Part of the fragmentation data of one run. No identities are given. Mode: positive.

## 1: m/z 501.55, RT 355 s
79.60 = 68, 128.86 = 45, 140.85 = 47, 146.90 = 57, 180.82 = 51, 188.79 = 46, 196.83 = 76, 202.85 = 53, 206.79 = 46, 239.70 = 52, 261.88 = 50, 267.38 = 48, 272.90 = 49, 315.76 = 52, 336.60 = 46, 338.80 = 100, 364.82 = 51, 435.19 = 51

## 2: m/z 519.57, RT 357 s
98.84 = 12, 103.95 = 11, 104.96 = 15, 108.94 = 15, 111.91 = 11, 119.91 = 13, 142.74 = 13, 183.80 = 100, 186.26 = 14, 267.86 = 12, 310.80 = 17, 322.74 = 12, 322.99 = 14, 338.38 = 17, 349.75 = 12, 401.57 = 12, 438.60 = 17, 516.54 = 12

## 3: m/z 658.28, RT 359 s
128.88 = 45, 134.81 = 49, 186.86 = 43, 212.76 = 59, 239.79 = 66, 244.71 = 45, 295.11 = 64, 298.54 = 43, 330.80 = 47, 342.69 = 100, 353.20 = 47, 358.64 = 47, 425.92 = 47, 478.48 = 70, 496.46 = 59, 497.47 = 59, 565.16 = 59, 658.29 = 73

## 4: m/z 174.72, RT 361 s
106.83 = 43, 118.88 = 9, 122.77 = 60, 127.87 = 33, 133.98 = 9, 134.74 = 50, 138.75 = 45, 140.75 = 33, 146.54 = 30, 152.73 = 86, 156.72 = 44, 156.74 = 52, 156.78 = 30, 157.73 = 40, 158.73 = 100, 158.80 = 51, 160.88 = 29, 174.72 = 50

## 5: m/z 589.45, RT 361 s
103.95 = 54, 128.82 = 44, 134.88 = 44, 146.87 = 45, 151.71 = 49, 207.69 = 100, 211.80 = 48, 305.15 = 49, 337.11 = 51, 361.82 = 43, 381.44 = 44, 382.81 = 47, 384.70 = 57, 418.68 = 53, 435.84 = 46, 492.03 = 47, 520.48 = 67, 570.00 = 43

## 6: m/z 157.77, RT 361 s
48.50 = 19, 85.89 = 44, 97.41 = 5, 97.81 = 64, 98.81 = 43, 106.84 = 47, 120.79 = 49, 124.79 = 52, 133.78 = 100, 134.74 = 56, 142.77 = 52, 143.77 = 26, 152.27 = 38, 152.73 = 42, 153.72 = 40

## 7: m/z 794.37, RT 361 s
119.04 = 50, 174.78 = 43, 174.87 = 50, 183.81 = 41, 236.77 = 46, 292.71 = 37, 303.20 = 40, 338.81 = 50, 438.59 = 40, 495.60 = 40, 517.57 = 32, 609.69 = 38, 614.99 = 34, 632.14 = 42, 678.35 = 50, 790.10 = 32, 790.44 = 34, 794.37 = 100

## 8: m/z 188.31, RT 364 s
58.01 = 23, 100.81 = 22, 113.52 = 23, 128.87 = 23, 134.75 = 24, 138.77 = 23, 145.74 = 22, 145.87 = 20, 146.86 = 26, 155.85 = 77, 156.79 = 28, 156.83 = 25, 161.86 = 20, 164.84 = 100, 165.35 = 23, 165.84 = 23, 176.84 = 30, 177.33 = 24

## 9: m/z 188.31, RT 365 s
70.28 = 50, 96.56 = 32, 111.75 = 43, 115.29 = 33, 128.87 = 42, 134.93 = 36, 135.77 = 38, 137.86 = 32, 146.86 = 100, 147.85 = 41, 150.85 = 42, 155.85 = 35, 158.74 = 50, 163.84 = 41, 164.85 = 46, 167.34 = 40, 171.84 = 47, 185.82 = 40

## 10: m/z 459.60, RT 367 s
77.25 = 50, 111.91 = 48, 120.93 = 53, 145.78 = 100, 176.73 = 55, 190.67 = 49, 199.77 = 49, 225.27 = 45, 231.76 = 54, 301.56 = 44, 397.74 = 55, 398.64 = 49, 399.79 = 50, 416.62 = 71, 417.22 = 45, 417.62 = 50, 419.22 = 50, 456.73 = 72

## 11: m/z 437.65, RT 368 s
65.25 = 7, 77.09 = 8, 108.92 = 7, 145.97 = 9, 154.78 = 19, 156.78 = 6, 169.90 = 6, 197.97 = 8, 265.89 = 100, 266.89 = 38, 267.71 = 8, 277.65 = 6, 283.87 = 30, 284.88 = 6, 298.62 = 6, 313.55 = 7, 363.72 = 9, 437.56 = 11

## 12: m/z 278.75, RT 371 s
65.53 = 50, 93.85 = 44, 127.27 = 44, 130.81 = 43, 147.32 = 100, 149.81 = 44, 157.30 = 46, 166.30 = 57, 167.78 = 66, 183.81 = 56, 192.68 = 48, 213.66 = 55, 216.84 = 47, 223.80 = 43, 235.56 = 57, 236.59 = 47, 254.71 = 44, 255.56 = 50

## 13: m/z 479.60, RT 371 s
98.91 = 69, 165.81 = 59, 167.73 = 93, 183.80 = 90, 229.24 = 64, 246.54 = 62, 286.53 = 58, 338.79 = 100, 340.79 = 57, 369.60 = 61, 375.33 = 57, 381.58 = 56, 400.47 = 60, 418.60 = 56, 440.55 = 73, 456.55 = 54, 477.58 = 60, 479.64 = 63

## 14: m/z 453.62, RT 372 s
94.95 = 27, 122.90 = 28, 141.84 = 21, 183.80 = 23, 186.83 = 22, 207.39 = 22, 220.89 = 21, 292.48 = 28, 292.74 = 21, 312.81 = 100, 340.74 = 22, 372.32 = 28, 375.33 = 28, 386.30 = 22, 387.14 = 28, 404.57 = 36, 410.09 = 27, 450.61 = 23

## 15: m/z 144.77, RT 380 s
75.71 = 38, 97.82 = 30, 98.75 = 24, 103.80 = 79, 103.86 = 76, 113.76 = 41, 121.79 = 100, 123.58 = 20, 123.78 = 38, 142.77 = 57

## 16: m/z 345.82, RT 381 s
51.98 = 15, 89.08 = 15, 121.90 = 15, 135.88 = 12, 171.24 = 19, 172.70 = 12, 173.90 = 14, 201.82 = 13, 210.65 = 12, 248.16 = 15, 258.67 = 11, 258.72 = 13, 267.91 = 13, 297.87 = 100, 298.87 = 18, 322.13 = 14, 327.83 = 13, 345.82 = 22

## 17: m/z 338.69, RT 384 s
52.48 = 51, 93.26 = 42, 96.92 = 39, 120.34 = 47, 131.90 = 40, 142.75 = 41, 142.82 = 50, 153.94 = 43, 178.76 = 55, 192.67 = 41, 202.81 = 42, 212.61 = 41, 254.72 = 39, 273.65 = 47, 308.92 = 44, 314.45 = 100, 321.85 = 44, 338.74 = 42

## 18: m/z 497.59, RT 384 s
51.00 = 42, 56.15 = 41, 96.92 = 39, 98.84 = 79, 161.81 = 40, 172.77 = 47, 183.81 = 100, 185.82 = 42, 223.66 = 40, 227.90 = 40, 235.81 = 67, 279.09 = 42, 335.52 = 46, 338.79 = 48, 362.47 = 39, 400.21 = 39, 408.45 = 49, 419.72 = 39

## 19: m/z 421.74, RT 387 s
122.94 = 9, 136.93 = 7, 184.72 = 8, 232.59 = 8, 294.76 = 8, 310.70 = 7, 311.75 = 8, 356.71 = 7, 376.28 = 7, 378.61 = 8, 394.30 = 9, 402.62 = 8, 418.63 = 9, 418.66 = 9, 418.70 = 10, 419.66 = 7, 421.60 = 9, 421.74 = 100

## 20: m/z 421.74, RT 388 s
104.96 = 11, 146.76 = 11, 146.90 = 13, 162.71 = 12, 171.87 = 11, 226.72 = 11, 226.78 = 12, 291.64 = 11, 305.12 = 12, 305.60 = 11, 327.46 = 12, 335.95 = 13, 343.09 = 12, 368.74 = 14, 377.27 = 15, 418.66 = 23, 419.66 = 17, 421.74 = 100

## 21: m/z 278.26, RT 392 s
81.40 = 41, 96.93 = 44, 120.34 = 57, 138.32 = 69, 142.59 = 46, 148.31 = 52, 148.81 = 48, 161.79 = 44, 164.30 = 46, 183.80 = 77, 198.68 = 47, 228.63 = 49, 236.60 = 53, 236.76 = 46, 247.75 = 54, 257.53 = 43, 259.27 = 49, 260.27 = 100

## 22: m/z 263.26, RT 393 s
90.50 = 49, 118.75 = 39, 119.55 = 73, 130.81 = 39, 136.73 = 51, 151.82 = 40, 154.71 = 100, 160.67 = 41, 162.71 = 47, 170.79 = 53, 175.82 = 66, 181.69 = 41, 182.74 = 52, 193.68 = 40, 204.82 = 52, 205.78 = 38, 216.62 = 54, 243.54 = 47

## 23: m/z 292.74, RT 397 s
58.04 = 37, 69.08 = 30, 69.11 = 33, 70.86 = 30, 74.63 = 30, 102.77 = 28, 112.83 = 32, 118.74 = 58, 120.77 = 37, 134.85 = 29, 136.73 = 100, 152.83 = 31, 172.69 = 28, 179.85 = 32, 181.78 = 29, 190.68 = 32, 194.82 = 33, 218.48 = 31

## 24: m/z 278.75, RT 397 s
66.98 = 29, 74.41 = 31, 99.85 = 32, 110.92 = 44, 116.90 = 36, 123.86 = 35, 134.87 = 37, 158.85 = 29, 158.88 = 29, 162.77 = 31, 163.72 = 31, 167.78 = 100, 168.78 = 30, 180.68 = 42, 210.77 = 32, 214.59 = 29, 218.67 = 38, 228.64 = 34

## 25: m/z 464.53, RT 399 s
64.34 = 24, 129.99 = 26, 178.81 = 31, 183.19 = 25, 233.72 = 27, 271.75 = 29, 276.27 = 27, 293.81 = 25, 293.88 = 100, 298.71 = 26, 311.87 = 27, 312.88 = 25, 352.36 = 24, 377.28 = 26, 400.58 = 26, 418.56 = 69, 436.54 = 43, 462.62 = 99

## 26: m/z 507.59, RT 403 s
52.72 = 26, 103.96 = 49, 152.26 = 27, 152.87 = 27, 154.79 = 35, 165.36 = 28, 183.81 = 30, 240.56 = 32, 263.63 = 28, 297.78 = 29, 338.79 = 37, 352.78 = 100, 352.90 = 33, 366.54 = 31, 418.56 = 30, 466.60 = 30, 507.57 = 37, 507.62 = 28

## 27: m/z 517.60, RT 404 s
103.95 = 37, 104.95 = 19, 121.88 = 21, 135.86 = 21, 150.84 = 21, 159.55 = 22, 280.79 = 21, 329.18 = 22, 376.42 = 21, 402.07 = 23, 424.41 = 24, 431.22 = 19, 441.36 = 23, 448.59 = 19, 456.60 = 100, 458.61 = 95, 459.60 = 44, 460.61 = 23

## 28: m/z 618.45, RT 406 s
58.44 = 8, 141.82 = 8, 152.83 = 7, 168.83 = 9, 172.87 = 8, 173.94 = 8, 220.81 = 11, 238.39 = 7, 262.79 = 7, 283.34 = 10, 288.50 = 9, 292.74 = 7, 294.85 = 8, 300.70 = 100, 301.70 = 22, 301.76 = 10, 338.79 = 8, 618.53 = 10

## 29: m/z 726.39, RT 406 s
132.90 = 26, 168.86 = 23, 187.44 = 24, 233.68 = 29, 293.88 = 32, 331.29 = 31, 338.79 = 29, 363.69 = 26, 374.66 = 24, 392.65 = 28, 491.62 = 25, 519.01 = 25, 545.67 = 29, 610.32 = 26, 645.45 = 26, 682.40 = 22, 726.39 = 100, 726.47 = 23

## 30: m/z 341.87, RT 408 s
61.06 = 34, 80.89 = 51, 92.93 = 32, 98.83 = 41, 118.91 = 37, 122.90 = 38, 129.83 = 35, 132.91 = 42, 135.85 = 44, 164.85 = 35, 170.68 = 34, 173.93 = 58, 181.78 = 42, 183.96 = 35, 230.91 = 33, 244.17 = 42, 321.79 = 47, 341.87 = 100

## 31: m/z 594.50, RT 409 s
96.89 = 14, 125.91 = 15, 138.93 = 16, 155.87 = 15, 176.83 = 15, 186.86 = 12, 234.78 = 13, 268.60 = 15, 278.71 = 13, 278.75 = 13, 300.69 = 28, 334.49 = 16, 430.18 = 12, 458.61 = 14, 544.37 = 17, 590.48 = 13, 592.40 = 17, 594.50 = 100

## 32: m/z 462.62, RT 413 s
92.67 = 22, 161.73 = 15, 164.81 = 15, 180.82 = 17, 190.83 = 16, 292.74 = 16, 293.88 = 47, 302.78 = 15, 311.87 = 15, 320.68 = 16, 340.68 = 16, 351.76 = 18, 352.80 = 15, 388.67 = 16, 400.69 = 18, 403.17 = 15, 414.64 = 15, 462.62 = 100

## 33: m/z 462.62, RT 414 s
111.95 = 7, 127.56 = 7, 142.01 = 8, 190.82 = 7, 196.00 = 8, 196.82 = 8, 197.77 = 8, 225.80 = 8, 293.88 = 64, 311.87 = 26, 314.74 = 11, 336.68 = 8, 389.65 = 8, 413.77 = 8, 424.61 = 9, 450.54 = 8, 456.20 = 8, 462.62 = 100

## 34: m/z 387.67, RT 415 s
53.91 = 31, 108.94 = 31, 120.92 = 50, 124.87 = 33, 136.73 = 29, 152.53 = 45, 155.86 = 36, 175.84 = 34, 188.84 = 31, 193.83 = 53, 204.82 = 35, 215.78 = 31, 271.71 = 32, 276.72 = 36, 292.74 = 56, 308.45 = 34, 323.85 = 35, 384.73 = 100

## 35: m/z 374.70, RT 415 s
123.84 = 43, 167.85 = 42, 174.82 = 40, 188.86 = 36, 245.67 = 32, 253.74 = 32, 288.72 = 34, 292.72 = 43, 294.48 = 32, 300.58 = 40, 306.70 = 100, 308.69 = 32, 315.73 = 38, 324.69 = 57, 326.29 = 33, 350.85 = 41, 354.36 = 43, 374.70 = 82

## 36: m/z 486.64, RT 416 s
77.23 = 27, 102.59 = 25, 123.86 = 29, 141.85 = 31, 176.73 = 23, 204.82 = 23, 235.80 = 27, 242.08 = 28, 246.80 = 27, 267.86 = 24, 278.82 = 24, 331.44 = 34, 367.79 = 24, 441.56 = 29, 444.61 = 33, 445.60 = 41, 484.63 = 41, 486.65 = 100

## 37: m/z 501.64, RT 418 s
64.03 = 7, 87.86 = 7, 102.14 = 8, 106.93 = 7, 155.66 = 6, 180.87 = 7, 183.80 = 6, 199.91 = 100, 200.91 = 16, 217.77 = 7, 233.76 = 7, 237.91 = 7, 292.74 = 6, 396.58 = 7, 414.59 = 7, 433.56 = 9, 463.14 = 7, 501.63 = 27

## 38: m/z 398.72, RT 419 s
138.91 = 36, 141.87 = 43, 174.85 = 32, 189.88 = 34, 192.67 = 32, 210.72 = 32, 211.83 = 29, 214.70 = 34, 215.73 = 32, 244.59 = 30, 286.06 = 37, 295.86 = 36, 299.46 = 42, 311.62 = 39, 334.68 = 29, 344.68 = 30, 345.68 = 32, 398.72 = 100

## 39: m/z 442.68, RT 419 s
104.78 = 26, 154.28 = 25, 154.71 = 22, 158.77 = 26, 160.85 = 23, 165.85 = 25, 178.47 = 26, 186.87 = 29, 197.87 = 26, 215.79 = 22, 224.77 = 25, 284.46 = 25, 329.69 = 23, 365.59 = 26, 383.83 = 23, 405.77 = 23, 440.67 = 24, 442.68 = 100

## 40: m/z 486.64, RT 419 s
144.89 = 26, 162.70 = 25, 174.89 = 25, 180.03 = 26, 208.82 = 31, 298.65 = 26, 324.39 = 27, 324.92 = 26, 330.66 = 24, 366.35 = 25, 366.77 = 32, 368.83 = 31, 385.94 = 25, 386.64 = 28, 438.71 = 25, 441.72 = 25, 444.61 = 63, 486.64 = 100

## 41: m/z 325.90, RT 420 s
62.64 = 12, 93.82 = 16, 108.94 = 14, 110.42 = 16, 150.49 = 16, 159.75 = 14, 160.69 = 15, 184.76 = 13, 184.94 = 14, 185.95 = 60, 194.67 = 12, 198.77 = 12, 202.05 = 14, 213.57 = 13, 251.17 = 12, 269.65 = 14, 311.26 = 17, 325.90 = 100

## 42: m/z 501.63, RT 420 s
103.95 = 32, 170.86 = 21, 190.90 = 22, 199.91 = 100, 226.62 = 21, 234.78 = 21, 235.77 = 21, 268.56 = 21, 316.64 = 21, 318.69 = 21, 377.26 = 20, 378.61 = 20, 415.58 = 23, 432.55 = 30, 443.68 = 21, 451.56 = 27, 473.63 = 20, 501.63 = 30

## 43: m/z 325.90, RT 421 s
120.34 = 29, 120.92 = 26, 136.82 = 26, 148.58 = 40, 149.82 = 26, 150.89 = 29, 165.46 = 28, 168.86 = 29, 173.69 = 29, 185.95 = 71, 186.81 = 28, 213.95 = 29, 229.59 = 28, 277.79 = 34, 300.46 = 30, 323.33 = 28, 325.84 = 27, 325.90 = 100

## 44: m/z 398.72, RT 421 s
104.92 = 33, 134.92 = 39, 154.78 = 39, 154.86 = 63, 157.31 = 41, 186.86 = 37, 204.63 = 33, 212.85 = 35, 218.70 = 42, 224.73 = 52, 232.73 = 36, 234.13 = 32, 253.49 = 36, 253.72 = 45, 284.76 = 32, 295.90 = 41, 336.41 = 45, 398.72 = 100

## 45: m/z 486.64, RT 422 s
67.24 = 17, 136.93 = 18, 140.83 = 15, 145.79 = 15, 148.41 = 15, 168.84 = 16, 176.73 = 16, 183.33 = 18, 204.76 = 15, 234.74 = 15, 240.89 = 18, 262.73 = 21, 306.70 = 18, 308.28 = 17, 382.69 = 18, 405.68 = 17, 444.62 = 27, 486.64 = 100

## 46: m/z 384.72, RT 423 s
73.58 = 17, 108.94 = 18, 109.91 = 23, 126.88 = 21, 148.88 = 21, 152.80 = 19, 161.29 = 21, 173.00 = 19, 175.85 = 30, 196.31 = 21, 204.72 = 21, 205.24 = 25, 241.89 = 21, 247.66 = 17, 298.76 = 19, 338.41 = 19, 359.72 = 17, 384.73 = 100

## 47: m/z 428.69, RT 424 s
146.80 = 9, 154.74 = 11, 172.78 = 12, 189.82 = 9, 202.88 = 9, 259.21 = 8, 264.68 = 10, 309.70 = 9, 310.84 = 20, 311.83 = 15, 316.77 = 9, 316.92 = 10, 367.67 = 8, 380.63 = 8, 426.68 = 10, 428.33 = 9, 428.50 = 9, 428.69 = 100

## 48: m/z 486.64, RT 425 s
127.54 = 22, 154.78 = 23, 220.84 = 21, 230.79 = 21, 237.68 = 27, 284.70 = 26, 290.71 = 29, 313.77 = 22, 325.74 = 21, 326.57 = 21, 340.68 = 23, 342.37 = 26, 369.48 = 23, 371.68 = 22, 374.63 = 24, 425.69 = 21, 435.75 = 24, 486.65 = 100

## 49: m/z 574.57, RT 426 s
110.96 = 43, 125.87 = 42, 127.11 = 41, 166.79 = 48, 176.73 = 44, 292.74 = 69, 294.77 = 62, 296.80 = 63, 299.87 = 42, 301.76 = 52, 384.26 = 43, 414.07 = 49, 454.90 = 49, 492.50 = 62, 514.55 = 47, 568.52 = 46, 572.53 = 52, 574.57 = 100

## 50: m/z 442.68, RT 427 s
87.46 = 18, 87.96 = 15, 120.93 = 24, 147.78 = 22, 158.88 = 17, 181.81 = 21, 264.88 = 15, 280.80 = 21, 315.43 = 15, 320.84 = 17, 362.58 = 17, 363.78 = 19, 374.77 = 15, 379.57 = 15, 382.68 = 27, 422.61 = 14, 427.69 = 21, 442.68 = 100

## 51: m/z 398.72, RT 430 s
48.81 = 17, 116.82 = 17, 120.92 = 19, 123.79 = 19, 124.88 = 17, 132.86 = 18, 134.92 = 21, 148.90 = 17, 195.62 = 17, 243.53 = 21, 284.50 = 20, 288.72 = 21, 294.67 = 17, 310.74 = 22, 311.85 = 17, 364.77 = 19, 398.63 = 24, 398.72 = 100

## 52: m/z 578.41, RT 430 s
106.80 = 17, 123.93 = 12, 126.85 = 13, 149.91 = 12, 213.85 = 12, 250.76 = 13, 258.77 = 15, 288.49 = 12, 302.76 = 13, 394.84 = 12, 457.60 = 15, 490.51 = 12, 534.49 = 100, 535.49 = 25, 536.49 = 20, 574.53 = 15, 574.57 = 20, 575.56 = 14

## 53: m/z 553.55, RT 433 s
190.90 = 47, 283.90 = 53, 289.78 = 83, 290.80 = 48, 301.77 = 48, 306.75 = 62, 366.79 = 47, 377.12 = 53, 379.76 = 51, 389.18 = 65, 438.64 = 63, 448.63 = 54, 460.00 = 47, 506.14 = 51, 528.59 = 48, 550.46 = 57, 551.46 = 66, 553.55 = 100

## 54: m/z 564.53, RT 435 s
59.76 = 32, 118.91 = 29, 122.90 = 28, 154.81 = 26, 225.83 = 27, 226.62 = 35, 240.55 = 26, 242.74 = 27, 270.79 = 31, 310.80 = 29, 311.80 = 30, 352.35 = 27, 366.70 = 28, 376.66 = 27, 466.49 = 29, 504.55 = 28, 546.54 = 46, 564.53 = 100

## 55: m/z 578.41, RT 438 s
84.44 = 27, 192.79 = 27, 196.84 = 28, 207.72 = 32, 222.82 = 27, 223.84 = 27, 233.75 = 27, 301.75 = 28, 301.80 = 55, 304.77 = 36, 310.80 = 27, 320.69 = 27, 432.23 = 27, 516.01 = 28, 534.49 = 32, 535.48 = 100, 555.23 = 28, 578.42 = 37

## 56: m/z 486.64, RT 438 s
132.87 = 38, 149.85 = 35, 149.88 = 37, 164.85 = 27, 180.78 = 31, 186.84 = 33, 250.79 = 30, 303.27 = 35, 321.42 = 36, 345.15 = 32, 371.44 = 28, 404.65 = 33, 415.49 = 31, 418.54 = 29, 483.66 = 29, 484.66 = 37, 486.58 = 33, 486.64 = 100

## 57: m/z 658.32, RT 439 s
54.36 = 71, 144.90 = 75, 145.65 = 56, 151.81 = 61, 162.87 = 67, 224.74 = 85, 255.73 = 61, 266.73 = 56, 267.73 = 59, 321.70 = 65, 375.76 = 100, 382.67 = 60, 421.19 = 61, 432.55 = 79, 565.12 = 61, 594.38 = 59, 642.29 = 79, 658.32 = 75

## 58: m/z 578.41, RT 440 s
103.96 = 33, 126.94 = 29, 128.74 = 27, 132.87 = 28, 170.86 = 26, 187.80 = 27, 192.79 = 25, 288.73 = 25, 376.68 = 26, 426.24 = 31, 442.45 = 27, 534.48 = 100, 535.47 = 34, 551.47 = 34, 563.50 = 27, 574.56 = 30, 575.51 = 26, 578.42 = 30

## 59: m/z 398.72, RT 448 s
46.19 = 23, 98.84 = 27, 104.91 = 25, 108.95 = 24, 121.88 = 23, 135.91 = 25, 156.05 = 22, 170.82 = 24, 181.72 = 25, 183.80 = 25, 203.76 = 30, 211.92 = 28, 272.76 = 23, 274.68 = 28, 312.84 = 23, 352.57 = 25, 356.64 = 25, 398.72 = 100

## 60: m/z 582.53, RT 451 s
106.93 = 20, 120.62 = 26, 144.90 = 27, 162.91 = 22, 176.85 = 22, 210.83 = 21, 212.85 = 23, 243.73 = 23, 255.89 = 31, 301.76 = 36, 303.81 = 100, 304.81 = 37, 304.84 = 23, 334.73 = 27, 360.74 = 26, 404.67 = 21, 582.42 = 21, 582.54 = 44

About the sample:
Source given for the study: Bryozoans and Tunicates
Instrument: maXis
Preparation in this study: Extracted with ethyl acetate and methanol; UPLC-MS/MS on a Bruker maXis qTOF.
Study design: Benthic interaction samples (mostly bryozoans and tunicates) were collected from ARMS plates in Moorea.
Run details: method: UPLC-MS/MS qTOF maXis; extract: ethyl acetate and methanol; setting: ARMS plates, Moorea, Pacific Ocean
Study: Moorea Interactions 2014 UPLC-MS/MS qTOF Maxis
